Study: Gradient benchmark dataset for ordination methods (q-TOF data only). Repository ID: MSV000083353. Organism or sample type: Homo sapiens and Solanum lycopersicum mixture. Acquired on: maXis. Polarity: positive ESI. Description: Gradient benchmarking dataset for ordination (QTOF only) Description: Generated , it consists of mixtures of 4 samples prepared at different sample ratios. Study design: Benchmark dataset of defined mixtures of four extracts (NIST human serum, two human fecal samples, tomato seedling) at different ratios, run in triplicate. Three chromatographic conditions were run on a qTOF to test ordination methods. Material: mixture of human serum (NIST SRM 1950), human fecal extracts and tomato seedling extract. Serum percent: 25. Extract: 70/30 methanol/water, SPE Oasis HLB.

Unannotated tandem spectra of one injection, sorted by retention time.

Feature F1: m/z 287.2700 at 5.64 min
81.0700; 170
91.0541; 174
93.0699; 434
95.0849; 999
104.1067; 271
107.0836; 350
109.1014; 747
121.1014; 527
131.0029; 199
135.1203; 303
136.9300; 193
149.0131; 216
172.9560; 236
180.9576; 228
184.0742; 937
190.9635; 400
216.9808; 404
228.9798; 271

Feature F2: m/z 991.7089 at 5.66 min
104.1068; 85
184.0745; 207
478.3326; 54
496.3438; 999
497.3470; 253
498.3499; 36

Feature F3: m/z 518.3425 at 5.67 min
104.1071; 283
146.9827; 206
184.0744; 31
313.2770; 231
314.2804; 52
415.2254; 30
459.2523; 999
460.2559; 222
461.2596; 41
478.3320; 29

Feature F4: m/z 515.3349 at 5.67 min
86.0967; 22
104.1069; 388
146.9820; 179
184.0746; 52
216.9801; 40
240.1008; 26
313.2764; 273
314.2780; 22
415.2226; 25
459.2516; 999
460.2550; 55
478.3319; 82

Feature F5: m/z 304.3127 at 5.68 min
91.0545; 525
92.0549; 62
93.0682; 60
105.0703; 47
107.0839; 107
119.0857; 143
121.1010; 98
131.0860; 77
133.1017; 80
135.1171; 61
145.1034; 97
147.1171; 78
149.1331; 72
159.1195; 43
161.1303; 62
190.9631; 73
212.2382; 999
213.2417; 113

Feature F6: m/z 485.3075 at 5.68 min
98.9844; 61
155.0107; 121
173.0226; 65
239.2370; 52
257.2495; 29
313.2082; 20
313.2760; 999
314.2794; 213

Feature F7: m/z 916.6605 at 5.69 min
86.0951; 35
104.1072; 250
146.9846; 35
184.0736; 52
313.2796; 24
459.2509; 636
460.2573; 117
461.2573; 22
496.3470; 121
497.3520; 50
517.3555; 35
518.3260; 999
519.3274; 273
520.3352; 50

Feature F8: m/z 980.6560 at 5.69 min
104.1068; 282
184.0744; 409
258.1145; 21
313.2713; 28
459.2508; 191
460.2544; 37
478.3293; 71
479.3333; 22
496.3432; 999
497.3467; 336
498.3522; 38
518.3237; 516
519.3331; 56

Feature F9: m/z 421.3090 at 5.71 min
86.0968; 117
110.0571; 142
122.0619; 163
128.0686; 111
138.0901; 213
146.0843; 142
161.1296; 117
165.0930; 281
328.2623; 269
329.2706; 128
356.3366; 125
384.3287; 999
385.3334; 474
386.3389; 181
401.3541; 628
402.3569; 278
404.3739; 158
419.2773; 242

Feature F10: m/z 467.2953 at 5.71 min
98.9841; 89
123.1161; 52
149.0966; 999
149.1377; 46
150.0993; 134
155.0110; 257
174.1048; 78
175.1132; 183
176.1164; 46
184.0732; 53
187.1483; 74
189.1289; 734
190.1065; 44
190.1315; 198
203.1439; 160
239.2394; 54
313.2759; 280
314.2817; 95

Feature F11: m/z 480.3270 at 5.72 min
97.1005; 79
107.0865; 128
121.1011; 93
135.1198; 77
144.0800; 176
147.0891; 88
165.0921; 999
166.0978; 144
168.1133; 118
177.0938; 76
184.0765; 94
205.0436; 57
205.1185; 67
308.2930; 78
337.2834; 70
339.2363; 75
339.2924; 984
340.2961; 278

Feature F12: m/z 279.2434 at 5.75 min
79.0529; 149
81.0704; 291
91.0557; 114
93.0699; 316
95.0848; 999
96.0816; 133
105.0732; 192
107.0857; 312
109.1015; 453
119.0819; 152
121.1017; 151
123.1178; 168
131.0837; 280
133.1006; 155
135.1145; 221
145.0994; 171
147.1165; 135
149.0920; 122

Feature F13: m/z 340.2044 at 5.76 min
95.0452; 67
103.0548; 474
105.0691; 77
112.0752; 651
131.0491; 999
135.1159; 94
138.0894; 256
159.1205; 90
161.0619; 259
161.1325; 129
164.1063; 283
173.1362; 135
175.1462; 78
178.1265; 71
179.1301; 387
189.1676; 78
191.1425; 93
264.2639; 76

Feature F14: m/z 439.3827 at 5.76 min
109.1016; 220
112.0875; 274
116.0708; 445
117.0768; 127
130.0986; 160
135.1170; 156
142.0892; 191
158.0939; 999
160.0973; 167
165.0891; 134
175.1190; 977
176.1146; 275
184.0750; 124
203.1814; 209
353.2015; 160
380.3180; 690
381.3308; 153
422.3434; 454

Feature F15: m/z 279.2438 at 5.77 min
79.0540; 89
81.0695; 163
91.0513; 103
93.0706; 258
95.0851; 999
96.0900; 85
105.0679; 98
107.0860; 209
109.1006; 345
117.0698; 77
119.0852; 78
121.1018; 147
123.1172; 110
131.0853; 279
135.1173; 133
145.1004; 108
149.1313; 86
159.1174; 117

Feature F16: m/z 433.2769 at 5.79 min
106.0496; 578
116.0351; 330
145.0605; 999
146.0649; 160
161.1310; 152
163.0721; 122
165.0935; 340
173.1336; 111
233.2275; 155
251.2397; 220
253.1913; 148
280.2647; 202
295.1485; 187
331.2246; 837
355.2250; 444
373.2337; 247
384.3287; 129
397.3075; 300

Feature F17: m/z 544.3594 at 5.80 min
86.0962; 75
95.0852; 31
104.1068; 145
109.1011; 37
139.1127; 26
146.9824; 411
149.1365; 26
184.0739; 999
185.0792; 46
240.0948; 28
248.2429; 25
339.2564; 34
339.2918; 368
340.2963; 65
343.2233; 32
361.2723; 29
485.2630; 160
486.2646; 44

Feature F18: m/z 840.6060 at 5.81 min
104.1093; 67
146.9820; 476
156.0741; 26
164.9903; 52
339.2892; 215
340.2940; 87
343.2223; 24
361.2605; 31
485.2669; 860
486.2702; 178
487.2374; 24
487.2722; 24
522.3577; 25
539.1030; 25
544.2648; 41
544.3387; 999
545.3432; 428
546.3414; 78

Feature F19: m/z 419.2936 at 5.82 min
110.0617; 98
123.1174; 111
147.1146; 101
161.1319; 156
165.0929; 137
179.0507; 114
196.0624; 205
317.1766; 297
317.2465; 114
335.1902; 999
336.1970; 168
346.1696; 106
353.1980; 814
359.2570; 166
384.3290; 115
385.3261; 113
401.3541; 96
417.2641; 534

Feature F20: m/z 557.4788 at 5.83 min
107.0853; 432
119.0846; 474
123.1173; 617
161.1319; 551
185.1300; 483
209.1363; 650
261.1906; 486
277.2086; 572
279.2328; 572
305.2473; 450
317.2455; 623
343.2228; 572
387.3191; 626
401.3441; 501
415.3549; 489
487.3798; 915
521.4437; 999
522.4460; 668

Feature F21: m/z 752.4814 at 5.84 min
162.0219; 175
163.0221; 20
165.0911; 404
166.0941; 34
179.0482; 474
180.0500; 42
181.0484; 29
191.1081; 20
233.0605; 216
234.0617; 26
291.0647; 42
308.0924; 999
309.0943; 140
310.0887; 57
319.2270; 35
417.2639; 41
427.3570; 63
428.3584; 25

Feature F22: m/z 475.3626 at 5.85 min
95.0834; 151
109.0988; 87
129.0697; 105
144.0758; 75
160.0366; 110
165.0919; 584
178.0507; 491
179.0576; 71
196.0621; 999
197.0630; 326
203.1082; 166
203.1804; 101
204.1828; 71
215.1245; 86
372.2533; 73
415.2535; 88
472.3041; 195
473.3101; 82

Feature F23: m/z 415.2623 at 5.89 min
91.0560; 77
95.0858; 72
119.0821; 70
121.1018; 83
133.0980; 78
147.1153; 75
149.0947; 50
157.1026; 57
161.0911; 73
165.0961; 45
173.1332; 51
175.1118; 57
175.1473; 77
201.1618; 74
313.2153; 999
314.2146; 213
337.2134; 95
355.2205; 76

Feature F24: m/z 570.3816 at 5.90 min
85.0615; 43
86.0956; 47
104.1051; 191
119.0725; 35
142.0903; 35
157.0856; 35
178.9719; 41
184.0723; 999
186.0811; 44
210.9733; 36
251.1328; 51
258.1051; 39
339.2183; 36
339.2940; 51
347.1722; 37
387.2865; 37
475.1530; 49
475.2114; 128

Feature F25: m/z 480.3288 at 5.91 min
95.0822; 22
98.9815; 24
109.1002; 23
121.0999; 28
135.1159; 24
155.0109; 60
165.0906; 126
173.0201; 26
205.1230; 27
265.2530; 51
308.2944; 184
309.2993; 29
339.2893; 999
340.2922; 238
341.2975; 25

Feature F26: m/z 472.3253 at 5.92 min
134.0600; 88
153.0424; 55
160.0387; 77
165.0895; 54
178.0490; 481
179.0532; 57
196.0602; 999
197.0649; 93
372.2568; 37
454.2929; 32
455.2985; 26

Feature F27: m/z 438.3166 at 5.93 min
109.1012; 22
155.0106; 52
266.2853; 999
267.2867; 164
268.2888; 24
284.2939; 185
285.3037; 35
364.2618; 35
420.2884; 35

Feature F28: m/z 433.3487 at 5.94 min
95.0855; 98
123.0815; 186
135.1180; 97
145.0997; 109
147.1178; 196
161.1315; 174
173.1338; 126
175.1476; 185
177.1620; 109
187.1465; 129
189.1639; 333
213.1620; 113
271.2116; 187
283.2435; 482
284.2492; 152
289.2157; 999
290.2180; 186
301.2543; 244

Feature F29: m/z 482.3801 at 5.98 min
86.0958; 84
104.1062; 617
105.1086; 47
124.9999; 250
144.0799; 28
165.0911; 60
184.0735; 999
185.0741; 52

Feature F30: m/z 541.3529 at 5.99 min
104.1061; 321
144.0797; 159
145.0844; 25
146.9809; 163
184.0735; 63
216.9773; 27
240.0998; 30
339.2222; 28
339.2904; 211
379.3128; 46
380.3144; 22
441.2386; 31
475.2138; 49
485.2642; 999
486.2671; 53
504.3448; 97
505.3464; 21

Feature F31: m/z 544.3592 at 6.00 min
104.1060; 286
146.9813; 181
184.0731; 40
339.2892; 189
340.2937; 40
441.2387; 29
485.2643; 999
486.2676; 249
487.2696; 34
504.3455; 30

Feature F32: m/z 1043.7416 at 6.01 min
104.1061; 94
184.0731; 206
504.3447; 49
522.3555; 999
523.3587; 245
524.3622; 42

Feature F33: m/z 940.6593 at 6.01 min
104.1060; 198
485.2638; 549
486.2690; 134
487.2726; 28
522.3535; 26
544.3378; 999
545.3403; 290
546.3432; 38

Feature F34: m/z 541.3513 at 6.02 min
86.0948; 30
104.1061; 404
144.0803; 106
146.9819; 166
184.0720; 54
216.9791; 42
334.9587; 21
339.2222; 28
339.2895; 228
340.2921; 23
379.3083; 32
475.2144; 56
485.2647; 999
486.2646; 42
504.3443; 93

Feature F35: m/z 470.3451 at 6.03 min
85.0278; 999
91.0527; 377
95.0837; 230
98.9838; 509
105.0706; 445
107.0839; 227
117.0701; 290
131.0864; 754
133.1001; 428
135.1161; 312
144.0998; 513
145.1017; 263
155.0105; 615
183.0653; 565
189.1664; 356
201.1620; 233
203.1753; 237
205.1555; 251

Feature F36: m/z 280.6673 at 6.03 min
86.0950; 101
104.1057; 561
112.9898; 141
124.9995; 321
131.0005; 94
136.9307; 101
149.0134; 110
154.9412; 158
162.9471; 163
172.9530; 249
180.9566; 115
184.0735; 999
190.9623; 570
198.9675; 260
210.9717; 83
216.9776; 714
228.9788; 217
258.0412; 92

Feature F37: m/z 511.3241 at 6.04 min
95.0833; 33
97.0988; 28
98.9830; 93
107.0840; 23
109.0996; 23
121.0991; 24
135.1160; 42
149.1325; 28
155.0088; 126
163.1470; 24
173.0194; 89
184.0724; 187
247.0582; 30
265.2517; 49
339.2890; 999
340.2913; 232
341.2951; 26

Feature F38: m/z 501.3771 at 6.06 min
84.0818; 101
163.1049; 124
180.0672; 183
184.0776; 113
232.0623; 122
235.1720; 158
250.0681; 109
339.2870; 113
340.3044; 354
341.3093; 101
443.2554; 189
444.2500; 113
469.3782; 169
470.3648; 115
485.2996; 126
499.3762; 999

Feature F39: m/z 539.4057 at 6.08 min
142.0862; 28
144.0812; 999
145.0843; 124
236.2368; 97
248.2372; 46
250.2516; 22
348.2871; 27
350.2750; 22
379.3109; 249
380.3124; 80
408.3091; 91

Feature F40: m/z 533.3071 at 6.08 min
105.0694; 101
142.1200; 118
146.9843; 75
176.9913; 611
184.0798; 83
195.0018; 999
197.1655; 180
198.1660; 72
269.0374; 158
339.2893; 559
340.2919; 154
356.2990; 643
357.2992; 135
441.2449; 185
459.2502; 101
514.4379; 320
515.4326; 122
516.4429; 123

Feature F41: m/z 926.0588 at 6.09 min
143.1155; 110
171.1105; 163
203.1379; 172
260.1634; 162
274.0857; 184
343.1459; 156
359.2305; 156
371.1393; 994
372.1340; 112
456.2266; 216
484.2211; 999
485.2243; 233
597.3037; 619
598.3104; 168
668.3426; 239
669.3484; 105
739.3676; 180
825.4763; 91

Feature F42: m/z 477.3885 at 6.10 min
84.0800; 169
142.0843; 306
144.0786; 764
149.0951; 105
165.0895; 416
171.1142; 96
175.1114; 95
201.1644; 134
205.1195; 134
348.2896; 281
354.3127; 110
364.2965; 224
381.3271; 999
382.3320; 288
399.3366; 533
400.3365; 108
419.2766; 99
445.3421; 304

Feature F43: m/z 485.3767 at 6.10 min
104.1102; 509
107.0853; 406
133.1028; 730
173.1315; 680
184.0759; 741
185.0744; 511
185.1282; 406
187.1458; 564
201.1647; 514
229.1562; 519
321.2715; 967
339.2672; 522
406.2384; 999
407.2392; 881
424.2527; 785
425.2457; 448
448.3224; 627
482.3619; 395

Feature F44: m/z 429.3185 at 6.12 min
145.1002; 175
147.1169; 123
165.1273; 177
173.0968; 150
181.1217; 179
185.1304; 208
199.1472; 153
201.1628; 125
229.1589; 329
249.1647; 126
267.1750; 418
285.1852; 302
295.2062; 140
297.2207; 190
315.2322; 311
393.2778; 448
411.2895; 999
412.2913; 246

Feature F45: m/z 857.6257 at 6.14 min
229.1607; 44
297.2242; 46
298.2259; 32
315.2322; 307
316.2331; 84
411.2909; 241
412.3018; 33
429.3000; 999
430.3036; 282
431.3026; 30

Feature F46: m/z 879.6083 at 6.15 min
175.1211; 29
226.9386; 32
297.2112; 29
393.1230; 38
413.2515; 29
416.2861; 29
419.2694; 32
437.1924; 104
449.2761; 40
451.2824; 999
452.2791; 200
453.2834; 86
455.2729; 35
469.2914; 696
470.2986; 246
485.3217; 35
491.2825; 38
492.3115; 57

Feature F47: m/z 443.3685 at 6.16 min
105.0692; 85
109.0958; 143
121.0989; 99
133.1021; 200
135.1185; 99
149.0988; 160
150.0970; 97
151.0741; 100
163.1139; 89
163.1469; 211
165.0918; 999
171.1170; 105
177.0865; 199
196.0598; 199
201.1606; 103
203.1066; 212
205.1228; 322
231.1390; 118

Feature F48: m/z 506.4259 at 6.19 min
86.0958; 30
104.1058; 999
105.0713; 28
105.1100; 131
106.1108; 27
132.1019; 334
133.1170; 21
150.1350; 26
161.0471; 29
184.0744; 196
290.1400; 29
312.1560; 24
337.2012; 23
435.2466; 22
451.2234; 24
471.3606; 23
503.3570; 47
504.3588; 25

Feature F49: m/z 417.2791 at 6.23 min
133.0969; 281
137.0589; 888
138.0628; 429
151.0774; 515
165.0892; 565
173.1346; 261
177.0902; 999
191.1076; 585
195.0632; 324
205.1206; 520
211.0611; 261
313.2117; 477
317.2476; 276
337.2027; 387
338.2067; 560
339.2429; 352
355.2168; 291
357.2409; 979

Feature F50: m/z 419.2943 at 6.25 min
91.0547; 110
123.1190; 141
137.0593; 170
146.9806; 168
165.0916; 149
177.0894; 258
177.1255; 112
180.1005; 112
191.1061; 115
317.2458; 207
318.2449; 183
337.2079; 126
342.2461; 192
357.2415; 442
359.2591; 330
361.2677; 174
401.2621; 194
417.2640; 999

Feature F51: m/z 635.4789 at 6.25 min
243.0892; 36
261.1000; 83
317.2085; 35
319.1958; 44
337.2061; 490
338.2092; 138
339.1949; 58
355.2154; 999
356.2172; 210
357.2166; 37
370.1904; 21
373.2269; 80
378.2322; 52

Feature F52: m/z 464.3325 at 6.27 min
135.1182; 24
137.0828; 29
155.0132; 89
159.1152; 27
189.1233; 61
196.0729; 29
210.2228; 26
225.0507; 26
246.0856; 30
283.1570; 24
292.2987; 999
293.3035; 170
294.3090; 44
310.3097; 232
311.3136; 42
369.1937; 32
390.2827; 43
446.3117; 40

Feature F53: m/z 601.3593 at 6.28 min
95.0876; 27
98.9835; 47
109.0993; 24
155.0110; 164
173.0200; 44
261.0399; 40
268.2734; 21
341.3045; 999
342.3088; 331
343.3061; 41

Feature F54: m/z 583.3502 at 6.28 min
98.9806; 130
105.0666; 55
109.0989; 62
125.9948; 54
155.0109; 999
156.0112; 188
184.0712; 73
184.0936; 58
208.9696; 56
317.0551; 105
317.2164; 58
341.3044; 213
342.3098; 165
421.2473; 64
422.2706; 55
558.0193; 256
565.3183; 54
579.3189; 65

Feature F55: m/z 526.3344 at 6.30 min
95.0871; 41
104.1042; 100
123.1150; 50
124.1229; 53
125.0017; 43
155.0154; 49
161.0925; 59
184.0714; 520
185.0735; 206
186.0154; 40
243.0846; 93
249.0856; 43
285.2813; 74
341.3040; 999
342.3051; 345
505.3477; 44
506.2601; 46

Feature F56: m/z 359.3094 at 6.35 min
93.0679; 135
95.0851; 252
107.0848; 600
109.0990; 226
119.0843; 203
121.0993; 570
123.1171; 144
133.1021; 323
135.1149; 999
147.1154; 175
149.1322; 641
163.1481; 393
177.1661; 143
189.1641; 336
195.1388; 257
201.1610; 154
217.1957; 147
249.1854; 151

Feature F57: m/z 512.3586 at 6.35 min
135.1159; 577
136.0389; 577
147.1156; 320
149.1315; 608
154.0499; 522
161.1323; 320
163.1476; 296
175.1458; 287
177.1267; 822
184.0731; 999
191.1420; 306
218.0817; 301
236.0916; 858
250.1061; 292
323.2729; 574
341.2842; 711
494.3260; 957
495.3307; 282

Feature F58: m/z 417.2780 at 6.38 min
107.0858; 62
121.0648; 52
135.1156; 67
137.0584; 181
147.1171; 76
161.1308; 89
163.0728; 58
177.0889; 112
187.1463; 50
315.2292; 999
316.2313; 120
328.2621; 57
339.2290; 322
340.2311; 63
357.2398; 372
370.3114; 572
371.3123; 107
387.3343; 142

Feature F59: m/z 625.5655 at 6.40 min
259.2453; 28
295.2648; 48
331.9539; 32
351.9604; 25
393.9719; 87
413.9768; 50
415.9759; 40
455.9908; 39
475.9990; 60
477.9936; 84
478.9937; 29
540.0109; 177
541.0102; 142
558.0190; 57
559.0205; 48
622.0311; 999
623.0352; 961
624.0381; 183

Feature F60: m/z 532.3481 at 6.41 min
95.0831; 22
121.1003; 29
128.1054; 24
135.1177; 42
166.0515; 102
192.0665; 25
216.1386; 41
242.1165; 171
243.1229; 29
246.0731; 21
256.1715; 22
260.1274; 85
326.2452; 33
354.2433; 306
355.2472; 87
372.2536; 999
373.2578; 270
374.2607; 38

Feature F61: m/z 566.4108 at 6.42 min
151.0739; 25
165.0905; 999
166.0950; 106
177.0895; 29
191.1090; 32
192.0644; 21
205.1233; 69
427.3575; 110
428.3591; 30

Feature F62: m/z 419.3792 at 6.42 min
110.0709; 61
121.1015; 61
122.0602; 125
159.1125; 56
163.0878; 51
165.0942; 59
171.1169; 53
191.1397; 54
203.1401; 57
315.2278; 51
328.2628; 84
357.2430; 174
370.3100; 999
371.3112; 226
372.3175; 58
387.3358; 120
388.3449; 92
417.2575; 564

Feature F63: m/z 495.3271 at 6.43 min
95.0826; 41
98.9836; 397
104.1075; 45
109.0999; 25
124.9991; 22
155.0104; 999
165.0903; 43
173.0196; 66
184.0723; 111
229.0459; 75
454.3740; 30

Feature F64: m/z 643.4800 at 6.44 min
317.2080; 999
318.2130; 172
319.2151; 20
337.2101; 24
341.3008; 23
343.2199; 44
349.2351; 135
350.2349; 31
355.2170; 25
367.1566; 21

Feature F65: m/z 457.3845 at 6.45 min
95.0863; 370
121.1017; 668
133.0977; 329
135.1155; 442
144.0803; 581
149.0966; 508
165.0921; 950
175.1487; 469
177.1630; 374
187.1510; 324
189.1669; 455
191.1797; 332
203.1399; 444
203.1776; 432
221.1918; 300
235.1692; 516
337.2018; 511
439.3523; 999

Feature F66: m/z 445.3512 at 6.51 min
85.0260; 34
86.0327; 31
119.0841; 56
133.0990; 36
137.0941; 34
149.0965; 203
150.1027; 83
151.0752; 999
152.0772; 93
159.1160; 58
165.0907; 72
170.0837; 37
173.1343; 51
177.0892; 72
191.1047; 245
205.0411; 32
205.1220; 93
215.1464; 32

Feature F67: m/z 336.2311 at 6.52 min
80.0236; 24
95.0854; 67
108.0447; 258
109.1000; 60
110.0592; 112
120.0921; 39
136.0381; 999
137.0402; 59
138.0561; 37
154.0444; 44
164.0321; 30
179.1385; 33
183.1699; 27
187.0065; 41
292.2294; 41
293.2357; 25
318.2061; 163
319.2057; 64

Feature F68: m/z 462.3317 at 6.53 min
130.0657; 112
165.0928; 133
198.1280; 892
210.1276; 357
211.1333; 376
212.1398; 151
223.1337; 93
264.1755; 312
266.1900; 604
267.1952; 120
270.1238; 490
278.1892; 208
279.1987; 267
282.1241; 141
334.2523; 317
338.1855; 999
339.1891; 324
406.2522; 578

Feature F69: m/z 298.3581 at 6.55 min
93.0619; 56
107.0833; 94
108.0907; 57
121.1006; 70
150.1257; 62
156.1740; 77
158.1656; 58
158.1907; 569
159.1125; 65
159.1915; 69
161.1324; 73
177.1005; 61
184.2037; 189
186.2217; 999
187.2296; 174
204.1158; 58
245.0748; 60

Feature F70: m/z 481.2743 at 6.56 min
104.1056; 332
144.0789; 185
147.1163; 175
149.0857; 206
153.0067; 152
153.1077; 142
165.0912; 999
173.1319; 202
175.1084; 168
185.1338; 253
189.0967; 168
191.1157; 140
199.1131; 173
199.1433; 146
217.1158; 136
231.1391; 230
259.0468; 156
304.2188; 182

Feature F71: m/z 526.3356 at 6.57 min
98.9833; 70
106.0502; 36
155.0090; 109
173.0196; 126
267.2701; 48
285.2837; 23
341.3062; 999
342.3094; 226
354.3023; 123
355.3103; 28
421.2733; 40

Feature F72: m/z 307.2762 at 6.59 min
93.0695; 100
95.0851; 354
105.0715; 124
107.0852; 342
109.0997; 383
121.0981; 363
123.1146; 303
135.1182; 219
137.1279; 102
149.0964; 999
149.1329; 229
150.1000; 180
159.1170; 122
161.1339; 156
162.1373; 126
163.1485; 141
219.1724; 99
237.1820; 134

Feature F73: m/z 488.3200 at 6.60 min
123.1203; 104
147.1184; 100
148.0396; 274
153.0415; 225
164.0330; 138
166.0500; 792
174.0553; 171
179.0569; 118
217.1971; 149
218.0823; 98
241.1107; 107
259.1213; 107
352.2255; 556
353.2331; 189
370.2374; 999
371.2396; 286
388.2490; 777
389.2561; 257

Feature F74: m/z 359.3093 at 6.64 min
93.0687; 354
95.0847; 469
107.0847; 779
109.1004; 598
121.1002; 699
133.1010; 345
135.1158; 999
147.1155; 282
149.1322; 877
161.1320; 259
163.1483; 386
175.1490; 182
177.1259; 199
177.1629; 263
187.1488; 192
189.1633; 355
195.1384; 253
203.1791; 209
